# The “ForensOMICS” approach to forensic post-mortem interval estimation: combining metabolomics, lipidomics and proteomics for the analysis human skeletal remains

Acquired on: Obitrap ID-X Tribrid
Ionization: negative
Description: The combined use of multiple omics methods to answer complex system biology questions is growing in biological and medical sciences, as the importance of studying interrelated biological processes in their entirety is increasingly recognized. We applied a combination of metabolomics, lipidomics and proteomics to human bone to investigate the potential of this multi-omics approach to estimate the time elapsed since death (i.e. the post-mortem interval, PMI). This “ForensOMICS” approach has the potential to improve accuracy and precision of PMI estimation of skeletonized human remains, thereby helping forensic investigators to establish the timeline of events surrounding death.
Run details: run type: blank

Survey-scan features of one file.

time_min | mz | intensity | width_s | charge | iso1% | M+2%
8.11 | 1214.296 | 3.3e4 | 4 | - | - | -
8.11 | 758.464 | 2.2e4 | 5 | - | - | -
8.12 | 464.877 | 4.1e4 | 3 | - | - | -
8.12 | 850.815 | 2.2e4 | 5 | - | - | -
8.12 | 1215.297 | 2.7e4 | 3 | - | - | -
8.14 | 1213.298 | 4.0e4 | 3 | - | - | -
8.14 | 887.462 | 2.7e4 | 15 | - | - | -
8.14 | 1196.274 | 2.4e4 | 4 | - | - | -
8.15 | 769.511 | 2.4e4 | 4 | - | - | -
8.15 | 447.217 | 2.5e4 | 23 | - | - | -
8.17 | 576.861 | 2.2e4 | 2 | - | - | -
8.17 | 571.335 | 2.2e4 | 4 | - | - | -
8.17 | 755.351 | 2.1e4 | 16 | - | - | -
8.18 | 883.598 | 2.7e4 | 3 | - | - | -
8.18 | 770.450 | 2.2e4 | 7 | - | - | -
8.18 | 757.461 | 2.8e4 | 7 | - | - | -
8.18 | 583.213 | 2.5e4 | 10 | - | - | -
8.18 | 728.386 | 2.2e4 | 3 | - | - | -
8.18 | 903.599 | 2.1e4 | 4 | - | - | -
8.20 | 492.819 | 2.3e4 | 6 | - | - | -
8.20 | 588.835 | 2.2e4 | 14 | - | - | -
8.20 | 511.883 | 2.1e4 | 4 | - | - | -
8.20 | 755.351 | 2.7e4 | 1 | - | - | -
8.20 | 798.811 | 2.4e4 | 3 | - | - | -
8.20 | 911.678 | 2.3e4 | 7 | - | - | -
8.20 | 452.860 | 2.1e4 | 4 | - | - | -
8.21 | 944.621 | 3.2e4 | 17 | - | - | -
8.21 | 761.524 | 2.8e4 | 7 | - | - | -
8.21 | 946.649 | 2.4e4 | 4 | - | - | -
8.21 | 684.506 | 2.1e4 | 8 | - | - | -
8.21 | 626.335 | 2.8e4 | 5 | 1 | 63 | -
8.21 | 887.462 | 2.3e4 | 3 | - | - | -
8.21 | 1101.873 | 2.3e4 | 4 | - | - | -
8.21 | 413.265 | 2.2e4 | 8 | - | - | -
8.21 | 510.348 | 2.1e4 | 9 | - | - | -
8.21 | 1044.697 | 2.1e4 | 2 | - | - | -
8.21 | 883.599 | 2.5e4 | 8 | - | - | -
8.21 | 612.387 | 2.4e4 | 2 | - | - | -
8.22 | 677.332 | 2.5e4 | 4 | - | - | -
8.22 | 600.851 | 2.2e4 | 35 | - | - | -
8.22 | 903.600 | 2.2e4 | 2 | - | - | -
8.22 | 1059.825 | 2.2e4 | 3 | - | - | -
8.22 | 560.806 | 2.3e4 | 12 | - | - | -
8.22 | 776.811 | 2.2e4 | 9 | - | - | -
8.22 | 442.281 | 2.1e4 | 2 | - | - | -
8.23 | 384.873 | 2.1e4 | 16 | - | - | -
8.23 | 397.887 | 2.0e4 | 2 | - | - | -
8.23 | 922.711 | 2.0e4 | 2 | - | - | -
8.24 | 377.243 | 3.3e4 | 7 | - | - | -
8.24 | 799.592 | 2.5e4 | 2 | - | - | -
8.24 | 734.585 | 2.1e4 | 13 | - | - | -
8.25 | 772.799 | 2.9e4 | 23 | - | - | -
8.25 | 595.857 | 2.6e4 | 11 | - | - | -
8.25 | 774.798 | 2.4e4 | 5 | - | - | -
8.25 | 394.889 | 2.1e4 | 4 | - | - | -
8.25 | 422.111 | 2.1e4 | 7 | - | - | -
8.25 | 590.823 | 2.0e4 | 3 | - | - | -
8.26 | 438.872 | 2.0e4 | 2 | - | - | -
8.27 | 672.857 | 2.3e4 | 8 | - | - | -
8.27 | 690.389 | 2.1e4 | 5 | - | - | -
8.28 | 398.885 | 2.3e4 | 9 | - | - | -
8.28 | 377.243 | 3.0e4 | 2 | - | - | -
8.28 | 887.462 | 2.9e4 | 20 | - | - | -
8.28 | 797.398 | 2.8e4 | 40 | - | - | -
8.28 | 661.399 | 2.4e4 | 16 | - | - | -
8.28 | 506.860 | 2.3e4 | 8 | - | - | -
8.28 | 798.809 | 2.2e4 | 16 | - | - | -
8.29 | 788.782 | 2.9e4 | 10 | - | - | -
8.29 | 799.592 | 2.1e4 | 5 | - | - | -
8.29 | 824.614 | 2.0e4 | 4 | - | - | -
8.29 | 828.585 | 2.0e4 | 2 | - | - | -
8.30 | 492.819 | 2.2e4 | 16 | - | - | -
8.30 | 474.402 | 2.5e4 | 5 | - | - | -
8.30 | 703.444 | 2.4e4 | 2 | - | - | -
8.31 | 845.633 | 3.0e4 | 11 | - | - | -
8.31 | 845.415 | 3.1e4 | 26 | - | - | -
8.31 | 501.145 | 2.2e4 | 4 | - | - | -
8.31 | 749.429 | 2.1e4 | 4 | - | - | -
8.32 | 824.542 | 2.3e4 | 10 | - | - | -
8.32 | 840.786 | 2.3e4 | 2 | - | - | -
8.32 | 946.650 | 2.2e4 | 5 | - | - | -
8.32 | 807.427 | 3.4e4 | 2 | - | - | -
8.32 | 762.771 | 2.1e4 | 2 | - | - | -
8.33 | 495.360 | 2.6e4 | 5 | - | - | -
8.33 | 625.260 | 2.4e4 | 14 | - | - | -
8.33 | 711.361 | 2.0e4 | 9 | - | - | -
8.33 | 632.347 | 2.6e4 | 25 | - | - | -
8.33 | 755.351 | 2.1e4 | 7 | - | - | -
8.33 | 634.888 | 2.1e4 | 20 | - | - | -
8.34 | 536.279 | 2.2e4 | 9 | - | - | -
8.34 | 595.857 | 2.5e4 | 10 | - | - | -
8.34 | 588.835 | 2.1e4 | 3 | - | - | -
8.35 | 753.408 | 2.4e4 | 15 | - | - | -
8.35 | 700.411 | 3.4e4 | 8 | - | - | -
8.35 | 600.851 | 2.4e4 | 32 | - | - | -
8.35 | 477.156 | 2.2e4 | 12 | - | - | -
8.35 | 630.883 | 2.0e4 | 5 | - | - | -
8.35 | 922.709 | 2.2e4 | 7 | - | - | -
8.35 | 560.806 | 2.1e4 | 7 | - | - | -
8.36 | 611.381 | 2.1e4 | 10 | - | - | -
